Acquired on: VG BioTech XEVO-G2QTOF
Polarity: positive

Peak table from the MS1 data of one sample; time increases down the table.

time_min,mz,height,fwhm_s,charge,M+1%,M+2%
11.51,1029.671,2.3e2,10,-,-,-
11.51,242.279,1.9e2,22,-,-,-
11.51,284.331,1.9e2,8,-,-,-
11.51,231.101,1.8e2,11,-,-,-
11.51,502.836,1.4e2,4,-,-,-
11.51,191.962,1.2e2,7,-,-,-
11.53,512.306,7.0e2,8,2,72,-
11.53,490.791,4.1e2,8,-,-,-
11.53,479.826,3.7e2,7,-,-,-
11.53,621.261,2.3e2,6,-,-,-
11.53,920.701,1.6e2,18,-,-,-
11.53,493.326,1.3e2,13,-,-,-
11.55,700.552,6.2e2,6,1,31,-
11.55,501.840,4.8e2,7,2,55,-
11.55,788.620,3.1e2,13,1,52,-
11.55,722.508,3.0e2,9,-,-,-
11.55,527.223,2.9e2,20,-,-,-
11.55,365.164,2.1e2,14,-,-,-
11.55,789.601,1.6e2,7,-,-,-
11.55,347.188,1.5e2,19,-,-,-
11.55,944.616,1.4e2,8,-,-,-
11.55,455.315,1.4e2,10,-,-,-
11.59,568.479,7.8e2,6,-,-,-
11.59,678.460,6.1e2,6,-,-,-
11.59,153.137,2.6e2,9,-,-,-
11.59,987.648,2.0e2,12,-,-,-
11.59,657.541,1.4e2,8,-,-,-
11.59,680.449,1.3e2,8,-,-,-
11.59,943.651,1.3e2,13,-,-,-
11.60,656.529,4.8e2,7,-,-,-
11.60,679.342,4.5e2,4,-,-,-
11.60,480.424,2.6e2,7,-,-,-
11.60,764.555,2.1e2,4,-,-,-
11.60,586.457,1.3e2,6,-,-,-
11.62,457.327,7.0e2,11,-,-,-
11.62,413.300,5.0e2,10,-,-,-
11.62,634.432,3.7e2,8,-,-,-
11.62,854.542,3.3e2,8,-,-,-
11.62,744.581,3.1e2,12,-,-,-
11.62,468.279,3.0e2,10,-,-,-
